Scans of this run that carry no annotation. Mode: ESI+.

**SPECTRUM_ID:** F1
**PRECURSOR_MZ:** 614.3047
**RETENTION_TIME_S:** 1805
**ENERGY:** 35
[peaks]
(605.163 : 37)
(600.127 : 27)
(597.581 : 100)
(596.843 : 47)
(595.640 : 7)
(585.843 : 23)
(584.123 : 97)
(573.725 : 6)
(573.076 : 28)
(570.820 : 22)
(568.154 : 15)
(551.755 : 8)
(515.891 : 13)
(509.010 : 29)
(413.178 : 36)
(266.995 : 12)

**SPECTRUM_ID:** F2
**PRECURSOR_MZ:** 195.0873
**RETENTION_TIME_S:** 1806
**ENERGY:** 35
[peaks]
(180.097 : 1)
(179.071 : 1)
(176.992 : 11)
(167.167 : 3)
(163.160 : 3)
(153.968 : 4)
(153.071 : 1)
(151.121 : 10)
(138.844 : 2)
(137.961 : 100)
(135.013 : 1)
(133.089 : 11)
(109.987 : 4)
(107.135 : 1)
(88.969 : 9)

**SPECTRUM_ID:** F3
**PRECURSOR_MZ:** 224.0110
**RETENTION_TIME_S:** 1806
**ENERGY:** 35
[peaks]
(215.018 : 4)
(209.766 : 9)
(208.120 : 28)
(207.111 : 40)
(205.973 : 23)
(205.030 : 10)
(200.816 : 13)
(196.109 : 5)
(193.232 : 2)
(182.967 : 100)
(180.209 : 1)
(171.067 : 3)
(167.917 : 1)
(165.115 : 1)
(164.099 : 2)
(152.990 : 11)
(152.056 : 17)
(139.029 : 7)
(136.936 : 2)
(124.935 : 3)
(107.050 : 2)
(106.071 : 2)
(105.017 : 2)
(84.937 : 1)

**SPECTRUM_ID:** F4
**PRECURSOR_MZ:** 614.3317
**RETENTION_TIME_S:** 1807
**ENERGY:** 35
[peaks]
(599.047 : 37)
(596.311 : 43)
(595.645 : 31)
(573.867 : 22)
(572.598 : 51)
(569.864 : 69)
(568.262 : 37)
(556.483 : 100)
(543.134 : 24)
(521.950 : 31)
(490.116 : 9)
(468.559 : 27)
(394.852 : 53)
(320.217 : 56)
(232.798 : 9)

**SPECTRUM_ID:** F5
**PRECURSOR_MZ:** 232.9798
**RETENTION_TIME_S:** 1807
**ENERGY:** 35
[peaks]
(217.970 : 15)
(215.056 : 4)
(209.769 : 14)
(194.858 : 3)
(191.772 : 100)
(176.928 : 3)

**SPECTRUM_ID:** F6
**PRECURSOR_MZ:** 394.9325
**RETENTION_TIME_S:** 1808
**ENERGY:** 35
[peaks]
(385.830 : 29)
(380.227 : 18)
(377.264 : 4)
(370.724 : 11)
(367.781 : 100)
(359.683 : 10)
(353.926 : 59)
(351.882 : 15)
(351.212 : 45)
(350.389 : 41)
(349.271 : 24)
(348.664 : 13)
(339.387 : 26)
(326.784 : 11)
(319.939 : 14)
(310.102 : 42)
(301.010 : 7)
(293.185 : 43)
(267.170 : 19)
(266.128 : 42)
(265.193 : 41)
(258.764 : 55)
(239.215 : 32)
(236.978 : 12)
(223.220 : 22)
(199.115 : 72)
(195.248 : 11)
(181.050 : 35)
(166.795 : 35)
(161.086 : 7)
(154.951 : 24)

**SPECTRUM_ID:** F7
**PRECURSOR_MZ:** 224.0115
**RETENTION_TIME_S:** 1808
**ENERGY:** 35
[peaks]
(209.029 : 6)
(208.077 : 21)
(207.046 : 29)
(205.181 : 5)
(203.996 : 4)
(196.050 : 1)
(195.002 : 2)
(182.939 : 100)
(179.870 : 6)
(177.168 : 2)
(168.097 : 3)
(167.054 : 1)
(165.095 : 2)
(154.128 : 6)
(153.119 : 6)
(152.092 : 9)
(150.190 : 2)
(141.104 : 1)
(140.026 : 2)
(136.918 : 3)
(135.909 : 1)
(122.852 : 1)
(108.920 : 4)
(105.069 : 4)
(80.916 : 1)

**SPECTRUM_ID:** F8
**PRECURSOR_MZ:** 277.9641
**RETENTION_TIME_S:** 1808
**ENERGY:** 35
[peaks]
(270.212 : 5)
(268.773 : 5)
(264.778 : 4)
(263.200 : 3)
(261.706 : 2)
(259.850 : 21)
(259.083 : 10)
(254.277 : 6)
(250.091 : 2)
(248.905 : 1)
(236.906 : 62)
(236.244 : 16)
(235.298 : 100)
(233.067 : 6)
(232.216 : 3)
(230.958 : 2)
(222.082 : 2)
(220.973 : 4)
(220.082 : 4)
(219.007 : 1)
(217.219 : 2)
(214.120 : 3)
(207.010 : 1)
(204.202 : 3)
(179.029 : 4)
(173.082 : 1)
(137.987 : 1)
(123.037 : 2)
(110.043 : 2)
(108.973 : 2)
(107.106 : 3)

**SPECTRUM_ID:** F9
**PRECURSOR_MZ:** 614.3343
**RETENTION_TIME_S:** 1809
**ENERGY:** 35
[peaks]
(599.802 : 7)
(598.290 : 22)
(596.857 : 14)
(595.888 : 100)
(585.710 : 67)
(577.946 : 18)
(574.083 : 12)
(572.788 : 36)
(568.912 : 31)
(526.370 : 10)
(487.069 : 16)
(436.376 : 9)
(393.394 : 8)
(280.127 : 12)

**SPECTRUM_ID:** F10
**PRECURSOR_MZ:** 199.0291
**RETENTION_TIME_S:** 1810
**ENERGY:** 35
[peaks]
(181.159 : 8)
(180.160 : 6)
(164.065 : 1)
(163.192 : 6)
(158.041 : 100)
(153.947 : 1)
(153.010 : 1)
(143.087 : 1)
(142.152 : 2)
(139.020 : 6)
(135.105 : 5)
(129.083 : 1)
(128.141 : 8)
(121.104 : 18)
(115.011 : 2)
(114.032 : 10)
(111.097 : 22)
(109.097 : 6)
(108.108 : 1)
(107.088 : 20)
(100.061 : 12)
(97.949 : 3)
(97.080 : 29)
(94.999 : 14)
(93.066 : 12)
(91.069 : 2)
(86.077 : 8)
(83.071 : 30)
(81.983 : 4)
(80.900 : 17)
(79.057 : 8)
(71.967 : 8)
(71.002 : 4)
(69.978 : 1)
(68.962 : 21)
(66.990 : 7)

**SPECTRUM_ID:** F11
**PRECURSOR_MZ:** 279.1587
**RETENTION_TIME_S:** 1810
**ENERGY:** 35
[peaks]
(262.985 : 4)
(261.083 : 20)
(255.728 : 3)
(254.240 : 5)
(251.226 : 4)
(243.293 : 3)
(238.825 : 3)
(237.802 : 37)
(235.999 : 3)
(234.985 : 7)
(233.079 : 12)
(222.956 : 5)
(215.150 : 1)
(209.018 : 1)
(208.024 : 2)
(206.877 : 2)
(204.990 : 100)
(202.028 : 1)
(201.170 : 4)
(166.990 : 38)
(163.002 : 3)
(148.987 : 55)
(112.981 : 2)

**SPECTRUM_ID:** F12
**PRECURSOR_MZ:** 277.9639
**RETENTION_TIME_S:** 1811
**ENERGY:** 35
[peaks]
(268.752 : 3)
(263.329 : 1)
(261.222 : 3)
(260.090 : 14)
(258.874 : 2)
(254.723 : 7)
(252.014 : 3)
(249.765 : 9)
(245.020 : 1)
(237.064 : 43)
(236.249 : 20)
(235.207 : 100)
(232.053 : 4)
(231.027 : 3)
(213.264 : 2)
(203.114 : 2)
(197.938 : 1)
(160.814 : 2)
(151.146 : 2)
(145.007 : 1)
(134.826 : 1)
(96.953 : 3)

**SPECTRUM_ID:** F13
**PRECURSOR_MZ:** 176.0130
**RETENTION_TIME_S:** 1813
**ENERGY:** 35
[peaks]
(167.073 : 1)
(161.140 : 2)
(157.995 : 100)
(154.981 : 4)
(152.869 : 13)
(149.090 : 2)
(148.021 : 10)
(136.984 : 8)
(135.018 : 83)
(133.828 : 2)
(132.925 : 6)
(130.034 : 4)
(120.081 : 3)
(106.031 : 1)
(85.960 : 2)

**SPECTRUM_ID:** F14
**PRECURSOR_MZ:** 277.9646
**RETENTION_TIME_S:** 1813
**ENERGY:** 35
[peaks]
(259.729 : 11)
(237.003 : 63)
(235.228 : 100)
(231.965 : 2)
(231.199 : 4)
(222.008 : 3)
(221.102 : 5)
(206.137 : 1)
(204.987 : 3)
(200.956 : 2)
(199.007 : 2)
(184.055 : 2)
(177.029 : 2)
(170.995 : 2)
(160.974 : 1)
(156.174 : 2)
(151.172 : 2)
(149.010 : 4)
(138.031 : 2)
(134.025 : 2)

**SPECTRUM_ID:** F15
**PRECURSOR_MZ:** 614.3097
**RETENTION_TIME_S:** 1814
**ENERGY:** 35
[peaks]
(596.235 : 84)
(590.770 : 41)
(578.140 : 24)
(571.843 : 19)
(570.724 : 26)
(569.413 : 60)
(567.932 : 100)
(556.174 : 6)
(544.895 : 13)
(529.916 : 33)
(503.078 : 22)
(415.254 : 29)

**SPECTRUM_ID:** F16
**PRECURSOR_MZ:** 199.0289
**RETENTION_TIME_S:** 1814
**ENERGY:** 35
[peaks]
(181.113 : 8)
(170.984 : 4)
(163.155 : 6)
(157.953 : 100)
(156.069 : 5)
(141.998 : 4)
(140.104 : 2)
(139.089 : 5)
(135.067 : 5)
(128.107 : 13)
(125.938 : 2)
(125.025 : 9)
(124.167 : 4)
(123.166 : 2)
(121.059 : 22)
(114.117 : 11)
(110.993 : 20)
(110.140 : 3)
(109.116 : 5)
(106.992 : 23)
(100.049 : 14)
(99.116 : 3)
(96.965 : 29)
(95.025 : 16)
(92.989 : 16)
(85.987 : 10)
(85.117 : 3)
(84.092 : 6)
(83.058 : 33)
(80.984 : 21)
(78.990 : 8)
(72.011 : 9)
(71.041 : 6)
(70.027 : 2)
(68.936 : 19)
(67.041 : 6)

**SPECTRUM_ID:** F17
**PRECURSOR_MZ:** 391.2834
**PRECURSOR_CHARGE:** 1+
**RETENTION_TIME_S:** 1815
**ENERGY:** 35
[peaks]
(382.725 : 1)
(377.042 : 2)
(375.007 : 2)
(374.008 : 27)
(350.970 : 7)
(346.674 : 3)
(345.909 : 5)
(338.254 : 5)
(336.011 : 2)
(289.001 : 2)
(279.909 : 32)
(279.074 : 13)
(261.808 : 3)
(168.076 : 13)
(167.105 : 11)
(150.075 : 48)
(148.978 : 100)

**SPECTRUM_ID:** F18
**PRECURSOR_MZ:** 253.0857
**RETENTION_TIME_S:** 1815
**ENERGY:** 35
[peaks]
(244.095 : 14)
(239.263 : 10)
(238.218 : 7)
(236.866 : 7)
(236.000 : 5)
(235.178 : 73)
(227.145 : 5)
(217.253 : 14)
(216.235 : 7)
(212.031 : 47)
(211.176 : 25)
(209.165 : 10)
(207.197 : 31)
(206.048 : 9)
(197.038 : 55)
(195.074 : 41)
(193.122 : 5)
(181.180 : 14)
(179.058 : 4)
(177.014 : 35)
(175.830 : 5)
(175.019 : 14)
(167.060 : 4)
(157.001 : 5)
(156.128 : 6)
(151.977 : 23)
(151.080 : 100)
(138.130 : 5)
(137.156 : 4)
(132.976 : 4)
(129.065 : 8)
(122.926 : 6)
(104.127 : 2)
(97.870 : 6)
(88.953 : 17)
(80.925 : 8)

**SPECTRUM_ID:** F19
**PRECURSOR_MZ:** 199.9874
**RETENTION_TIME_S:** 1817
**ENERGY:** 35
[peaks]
(182.061 : 2)
(176.903 : 1)
(158.830 : 100)

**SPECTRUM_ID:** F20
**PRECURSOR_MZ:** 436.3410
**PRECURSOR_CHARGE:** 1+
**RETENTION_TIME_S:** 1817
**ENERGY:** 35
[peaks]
(412.831 : 2)
(409.212 : 3)
(394.913 : 6)
(391.025 : 100)
(384.937 : 1)
(357.107 : 1)
(339.417 : 1)
(321.126 : 1)
(279.007 : 2)
(260.190 : 3)
(149.061 : 4)

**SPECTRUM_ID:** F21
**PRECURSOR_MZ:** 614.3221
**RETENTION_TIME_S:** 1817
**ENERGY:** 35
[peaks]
(601.809 : 27)
(598.022 : 32)
(596.776 : 32)
(595.873 : 100)
(590.420 : 66)
(579.860 : 20)
(578.023 : 66)
(577.086 : 44)
(571.080 : 58)
(570.008 : 45)
(569.019 : 27)
(568.408 : 22)
(567.702 : 21)
(550.108 : 69)
(544.720 : 19)
(530.202 : 32)
(511.601 : 47)
(497.908 : 17)
(484.593 : 45)
(482.117 : 31)
(463.689 : 35)
(437.423 : 63)
(415.382 : 37)
(359.410 : 13)

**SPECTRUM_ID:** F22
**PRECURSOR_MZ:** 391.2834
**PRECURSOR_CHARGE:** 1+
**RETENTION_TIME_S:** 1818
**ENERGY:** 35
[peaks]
(377.966 : 9)
(375.130 : 11)
(373.852 : 26)
(368.222 : 8)
(350.861 : 35)
(348.327 : 16)
(347.001 : 7)
(346.121 : 6)
(334.862 : 10)
(325.938 : 5)
(302.690 : 8)
(280.120 : 23)
(279.033 : 18)
(273.916 : 2)
(260.752 : 17)
(251.854 : 5)
(228.034 : 10)
(168.119 : 12)
(166.985 : 44)
(149.947 : 54)
(149.025 : 100)

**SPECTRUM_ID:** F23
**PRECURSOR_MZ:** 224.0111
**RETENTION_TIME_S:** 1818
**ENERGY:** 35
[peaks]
(224.010 : 2)
(212.079 : 2)
(210.158 : 3)
(209.135 : 6)
(208.075 : 28)
(207.146 : 57)
(203.905 : 4)
(200.818 : 17)
(189.117 : 2)
(182.946 : 100)
(181.864 : 3)
(178.050 : 4)
(177.072 : 4)
(154.137 : 4)
(153.076 : 14)
(149.964 : 2)
(148.889 : 1)
(146.938 : 2)
(122.988 : 3)
(121.951 : 2)
(113.925 : 4)
(105.123 : 1)
(70.926 : 1)

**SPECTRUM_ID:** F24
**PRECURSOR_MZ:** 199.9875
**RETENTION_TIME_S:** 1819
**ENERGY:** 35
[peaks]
(182.015 : 2)
(176.827 : 1)
(158.903 : 100)
(98.051 : 1)
(97.117 : 1)

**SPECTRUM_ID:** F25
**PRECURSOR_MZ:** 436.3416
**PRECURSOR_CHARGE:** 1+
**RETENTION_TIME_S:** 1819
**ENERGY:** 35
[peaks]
(419.652 : 2)
(418.881 : 3)
(417.831 : 2)
(395.050 : 6)
(393.224 : 2)
(391.655 : 4)
(391.022 : 100)
(390.312 : 8)
(374.739 : 2)
(332.322 : 1)
(279.229 : 3)
(168.811 : 1)
(167.033 : 2)
(149.011 : 6)

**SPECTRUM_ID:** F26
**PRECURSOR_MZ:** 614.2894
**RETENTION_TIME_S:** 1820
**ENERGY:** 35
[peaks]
(612.730 : 79)
(611.714 : 19)
(596.722 : 80)
(595.955 : 74)
(584.160 : 51)
(578.007 : 55)
(572.874 : 100)
(569.767 : 22)
(552.831 : 52)
(525.912 : 30)
(512.895 : 16)
(481.181 : 22)
(361.004 : 54)
(282.098 : 41)

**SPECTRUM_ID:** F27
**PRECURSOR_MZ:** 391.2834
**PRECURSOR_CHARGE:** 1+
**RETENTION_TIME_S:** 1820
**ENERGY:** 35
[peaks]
(375.204 : 25)
(373.990 : 50)
(368.733 : 11)
(366.078 : 3)
(356.887 : 7)
(350.949 : 24)
(347.079 : 20)
(329.309 : 4)
(320.218 : 9)
(316.338 : 3)
(302.922 : 4)
(290.140 : 5)
(280.058 : 53)
(279.177 : 31)
(260.201 : 39)
(245.072 : 3)
(244.069 : 9)
(194.137 : 12)
(168.062 : 25)
(166.897 : 57)
(150.038 : 100)
(149.040 : 84)
(123.091 : 3)
(122.086 : 6)
(112.860 : 7)

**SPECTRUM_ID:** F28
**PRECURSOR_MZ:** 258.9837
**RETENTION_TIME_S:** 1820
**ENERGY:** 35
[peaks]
(240.939 : 12)
(235.744 : 3)
(231.184 : 1)
(228.014 : 1)
(217.915 : 100)
(216.253 : 1)
(214.977 : 2)
(213.016 : 3)
(197.107 : 2)
(185.204 : 7)
(171.043 : 2)
(162.062 : 1)
(146.857 : 1)

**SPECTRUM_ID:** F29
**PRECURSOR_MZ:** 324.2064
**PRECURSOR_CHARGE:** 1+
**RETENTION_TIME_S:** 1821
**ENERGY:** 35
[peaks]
(268.187 : 100)
(212.097 : 3)

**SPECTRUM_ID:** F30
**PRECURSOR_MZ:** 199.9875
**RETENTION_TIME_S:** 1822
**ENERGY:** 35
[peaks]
(182.133 : 1)
(158.934 : 100)

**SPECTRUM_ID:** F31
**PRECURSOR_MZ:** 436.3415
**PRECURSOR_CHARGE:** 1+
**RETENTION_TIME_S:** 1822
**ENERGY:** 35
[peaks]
(422.996 : 2)
(419.094 : 4)
(417.764 : 2)
(415.142 : 3)
(396.059 : 1)
(394.871 : 6)
(391.116 : 100)
(390.326 : 13)
(340.258 : 1)
(278.743 : 2)
(149.051 : 2)

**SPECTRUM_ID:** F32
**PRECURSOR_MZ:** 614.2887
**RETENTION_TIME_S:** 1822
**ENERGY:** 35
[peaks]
(604.521 : 100)
(597.217 : 11)
(596.322 : 29)
(595.358 : 37)
(589.453 : 18)
(588.429 : 57)
(572.740 : 18)
(570.618 : 90)
(568.077 : 21)
(549.749 : 12)
(526.766 : 17)
(520.877 : 46)
(515.935 : 31)
(475.360 : 19)
(381.393 : 25)
(347.184 : 12)

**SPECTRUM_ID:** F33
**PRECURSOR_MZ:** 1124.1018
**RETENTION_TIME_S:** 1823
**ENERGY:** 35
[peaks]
(1106.388 : 66)
(990.325 : 100)
(891.302 : 16)
(877.472 : 29)
(455.652 : 33)

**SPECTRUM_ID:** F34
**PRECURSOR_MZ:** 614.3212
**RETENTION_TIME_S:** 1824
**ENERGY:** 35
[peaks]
(605.312 : 28)
(599.956 : 14)
(596.695 : 66)
(595.951 : 86)
(588.848 : 17)
(587.495 : 20)
(585.378 : 15)
(579.061 : 10)
(578.443 : 8)
(577.505 : 100)
(573.227 : 25)
(568.807 : 15)
(568.097 : 76)
(566.843 : 60)
(560.160 : 66)
(559.272 : 29)
(544.699 : 28)
(515.094 : 36)
(504.557 : 35)
(500.097 : 34)
(355.781 : 14)
(308.712 : 24)

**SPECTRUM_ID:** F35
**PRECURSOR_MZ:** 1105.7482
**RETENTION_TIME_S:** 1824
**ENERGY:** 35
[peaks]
(1086.953 : 41)
(1034.340 : 100)

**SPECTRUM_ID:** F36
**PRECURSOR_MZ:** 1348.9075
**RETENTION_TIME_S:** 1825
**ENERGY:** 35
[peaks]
(1313.233 : 100)
(1092.205 : 25)

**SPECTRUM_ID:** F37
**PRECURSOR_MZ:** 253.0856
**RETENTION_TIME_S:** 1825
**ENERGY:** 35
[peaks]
(238.154 : 19)
(235.128 : 100)
(230.018 : 4)
(225.143 : 20)
(221.147 : 8)
(212.935 : 6)
(212.038 : 28)
(211.205 : 35)
(207.986 : 11)
(207.160 : 26)
(197.144 : 59)
(196.147 : 7)
(195.151 : 10)
(193.021 : 6)
(190.201 : 6)
(180.137 : 4)
(177.008 : 22)
(175.070 : 13)
(172.214 : 3)
(171.130 : 4)
(169.089 : 5)
(163.177 : 6)
(157.076 : 5)
(154.952 : 4)
(152.104 : 11)
(151.124 : 88)
(147.016 : 2)
(141.187 : 18)
(139.108 : 4)
(136.004 : 7)
(134.909 : 5)
(123.160 : 4)
(98.934 : 10)
(96.988 : 3)
(94.964 : 10)
(89.111 : 7)

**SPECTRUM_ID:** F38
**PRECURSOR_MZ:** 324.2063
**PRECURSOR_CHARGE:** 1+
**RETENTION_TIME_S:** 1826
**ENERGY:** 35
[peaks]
(268.157 : 100)
(212.090 : 3)

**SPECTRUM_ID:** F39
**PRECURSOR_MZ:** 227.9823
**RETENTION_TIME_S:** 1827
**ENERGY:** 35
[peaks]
(193.071 : 1)
(186.965 : 100)

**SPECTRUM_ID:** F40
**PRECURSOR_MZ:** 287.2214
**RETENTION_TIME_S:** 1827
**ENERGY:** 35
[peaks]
(271.946 : 7)
(269.935 : 16)
(268.859 : 100)
(263.817 : 19)
(259.030 : 24)
(257.014 : 11)
(246.071 : 84)
(244.064 : 2)
(241.190 : 8)
(229.232 : 3)
(227.172 : 13)
(225.074 : 35)
(223.014 : 8)
(216.872 : 10)
(215.175 : 2)
(200.807 : 1)
(199.018 : 12)
(198.216 : 6)
(190.102 : 9)
(189.100 : 1)
(187.216 : 8)
(182.808 : 7)
(174.827 : 12)
(172.890 : 5)
(169.954 : 5)
(169.071 : 3)
(163.006 : 13)
(161.046 : 22)
(159.169 : 5)
(154.911 : 6)
(151.171 : 3)
(150.018 : 2)
(128.923 : 2)
(118.939 : 2)
(111.116 : 2)

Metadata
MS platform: LTQ-FT (Thermo Fisher Scientific)
Run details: blank injection
Title: LC-MS analysis of parsley
